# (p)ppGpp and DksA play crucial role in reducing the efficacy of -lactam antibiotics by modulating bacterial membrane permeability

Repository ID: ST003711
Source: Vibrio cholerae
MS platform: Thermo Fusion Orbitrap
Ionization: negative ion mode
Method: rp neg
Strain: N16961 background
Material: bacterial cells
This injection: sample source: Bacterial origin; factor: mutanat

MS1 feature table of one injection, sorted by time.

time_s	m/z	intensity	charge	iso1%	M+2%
111	376.854	4.5e3	-	-	-
111	74.025	4.4e3	-	-	-
113	116.035	3.0e4	-	-	-
113	172.962	2.8e4	-	-	-
113	161.009	1.8e4	-	-	-
113	337.854	1.5e4	-	-	-
113	244.962	1.3e4	-	-	-
113	355.914	1.1e4	-	-	-
113	377.896	1.0e4	-	-	-
113	301.937	9.3e3	-	-	-
113	214.928	9.1e3	-	-	-
113	395.901	8.6e3	-	-	-
113	322.922	7.4e3	-	-	-
113	186.898	6.2e3	-	-	-
113	367.907	5.7e3	-	-	-
113	212.981	5.6e3	-	-	-
113	260.934	5.5e3	-	-	-
113	212.885	3.6e3	-	-	-
113	112.023	3.3e3	-	-	-
113	445.884	3.3e3	-	-	-
113	91.054	2.9e3	-	-	-
115	275.845	3.6e4	-	-	-
115	277.937	3.2e4	-	-	-
115	252.997	2.5e4	-	-	-
115	335.857	2.2e4	-	-	-
115	250.979	2.1e4	-	-	-
115	296.915	1.9e4	-	-	-
115	231.015	1.9e4	-	-	-
115	327.914	1.5e4	-	-	-
115	279.839	1.3e4	-	-	-
115	248.983	1.3e4	-	-	-
115	285.874	1.3e4	-	-	-
115	276.978	1.1e4	-	-	-
115	272.960	1.0e4	-	-	-
115	287.871	8.6e3	-	-	-
115	174.959	8.1e3	-	-	-
115	298.910	8.0e3	-	-	-
115	326.961	7.6e3	-	-	-
115	204.973	7.5e3	-	-	-
115	262.935	7.2e3	-	-	-
115	320.904	6.6e3	-	-	-
115	267.969	6.4e3	-	-	-
115	170.833	6.0e3	-	-	-
115	297.901	5.8e3	-	-	-
115	327.920	3.8e3	-	-	-
115	336.891	3.3e3	-	-	-
115	154.928	3.2e3	-	-	-
115	181.917	3.1e3	-	-	-
116	146.961	1.2e4	-	-	-
116	416.847	7.1e3	-	-	-
116	488.829	6.8e3	-	-	-
116	159.030	6.8e3	-	-	-
116	118.932	5.2e3	-	-	-
116	141.056	3.4e3	-	-	-
116	343.906	2.8e3	-	-	-
118	554.123	1.1e4	-	-	-
118	101.941	9.5e3	-	-	-
118	90.995	9.0e3	-	-	-
118	369.844	5.4e3	-	-	-
118	157.863	5.2e3	-	-	-
118	159.887	4.5e3	-	-	-
118	162.933	3.8e3	-	-	-
118	172.830	2.6e3	-	-	-
120	191.946	2.4e4	-	-	-
120	163.941	2.1e4	-	-	-
120	121.029	2.0e4	-	-	-
120	353.896	1.5e4	-	-	-
120	420.841	1.4e4	-	-	-
120	326.904	8.4e3	-	-	-
120	238.932	6.1e3	-	-	-
120	207.976	5.6e3	-	-	-
120	378.919	5.5e3	-	-	-
120	166.924	5.2e3	-	-	-
120	391.888	5.1e3	-	-	-
120	327.859	4.6e3	-	-	-
120	343.894	4.4e3	-	-	-
120	339.992	3.8e3	-	-	-
120	365.849	3.2e3	-	-	-
120	168.887	3.1e3	-	-	-
122	180.973	3.3e4	-	-	-
122	248.961	2.2e4	-	-	-
122	307.891	1.6e4	-	-	-
122	258.916	1.4e4	-	-	-
122	226.966	1.2e4	-	-	-
122	215.104	1.1e4	-	-	-
122	316.948	1.1e4	-	-	-
122	424.818	1.1e4	-	-	-
122	223.840	8.2e3	-	-	-
122	439.889	7.3e3	-	-	-
122	325.901	6.9e3	-	-	-
122	219.931	5.5e3	-	-	-
122	247.893	5.2e3	-	-	-
122	370.886	4.8e3	-	-	-
122	384.936	4.6e3	-	-	-
122	291.865	4.2e3	-	-	-
122	243.956	3.9e3	-	-	-
122	178.949	3.8e3	-	-	-
122	410.812	3.8e3	-	-	-
122	164.895	3.5e3	-	-	-
122	320.886	3.3e3	-	-	-
123	257.914	3.3e4	-	-	-
123	267.999	2.6e4	-	-	-
123	188.056	2.4e4	-	-	-
123	242.944	2.3e4	-	-	-
123	134.865	1.9e4	-	-	-
123	314.005	1.6e4	-	-	-
123	226.909	1.6e4	-	-	-
123	90.993	1.5e4	-	-	-
123	375.878	1.4e4	-	-	-
123	398.049	1.3e4	-	-	-
123	163.897	1.1e4	-	-	-
123	161.850	1.0e4	-	-	-
123	310.931	9.3e3	-	-	-
123	90.996	7.9e3	-	-	-
123	259.934	7.6e3	-	-	-
123	309.013	7.3e3	-	-	-
123	335.988	7.0e3	-	-	-
123	240.903	6.9e3	-	-	-
123	269.845	6.1e3	-	-	-
123	375.844	5.0e3	-	-	-
123	330.899	4.3e3	-	-	-
123	143.865	4.0e3	-	-	-
123	153.900	3.5e3	-	-	-
123	247.924	2.6e3	-	-	-
125	169.834	7.5e3	-	-	-
125	193.035	5.4e3	-	-	-
125	149.024	4.9e3	-	-	-
125	194.856	4.7e3	-	-	-
125	511.792	4.6e3	-	-	-
125	88.012	4.3e3	-	-	-
125	189.862	2.9e3	-	-	-
125	124.040	2.6e3	-	-	-
127	222.830	1.3e4	-	-	-
127	373.210	4.8e3	-	-	-
127	628.071	3.0e3	-	-	-
129	176.975	2.1e4	-	-	-
129	223.979	2.1e4	-	-	-
129	282.971	1.7e4	-	-	-
129	301.896	1.6e4	-	-	-
129	286.932	9.6e3	-	-	-
129	284.838	9.3e3	-	-	-
129	287.867	7.3e3	-	-	-
129	252.982	6.6e3	-	-	-
129	222.963	5.9e3	-	-	-
129	117.356	5.8e3	-	-	-
129	198.957	4.7e3	-	-	-
129	308.957	3.8e3	-	-	-
129	161.913	3.3e3	-	-	-
131	355.945	3.6e4	-	-	-
131	397.037	3.2e4	-	-	-
131	235.919	2.9e4	-	-	-
131	288.966	2.8e4	-	-	-
131	218.945	2.4e4	-	-	-
131	273.002	2.2e4	-	-	-
131	199.942	2.1e4	-	-	-
131	342.006	2.0e4	-	-	-
131	236.969	1.9e4	-	-	-
131	290.966	1.5e4	-	-	-
131	268.903	1.4e4	-	-	-
131	345.916	1.4e4	-	-	-
131	233.934	1.3e4	-	-	-
131	323.934	1.3e4	-	-	-
131	253.910	1.2e4	-	-	-
131	378.869	1.2e4	-	-	-
131	314.987	1.2e4	-	-	-
131	214.996	1.2e4	-	-	-
131	363.988	1.1e4	-	-	-
131	265.919	1.0e4	-	-	-
131	239.889	9.8e3	-	-	-
131	385.970	8.7e3	-	-	-
131	267.898	7.7e3	-	-	-
131	208.916	7.6e3	-	-	-
131	303.893	7.1e3	-	-	-
131	217.962	6.7e3	-	-	-
131	325.935	6.4e3	-	-	-
131	286.975	5.4e3	-	-	-
131	470.070	4.9e3	-	-	-
131	329.969	4.4e3	-	-	-
131	245.947	3.4e3	-	-	-
131	215.017	3.1e3	-	-	-
131	283.929	3.1e3	-	-	-
132	329.929	3.4e4	-	-	-
132	251.913	3.4e4	-	-	-
132	204.993	2.9e4	-	-	-
132	278.932	2.7e4	-	-	-
132	117.004	2.6e4	-	-	-
132	256.937	2.2e4	-	-	-
132	206.915	1.9e4	-	-	-
132	294.975	1.8e4	-	-	-
132	236.978	1.8e4	-	-	-
132	184.994	1.7e4	-	-	-
132	310.947	1.6e4	-	-	-
132	372.935	1.6e4	-	-	-
132	275.866	1.5e4	-	-	-
132	423.932	1.2e4	-	-	-
132	220.940	1.2e4	-	-	-
132	312.948	1.2e4	-	-	-
132	268.959	1.1e4	-	-	-
132	237.916	1.1e4	-	-	-
132	139.001	9.8e3	-	-	-
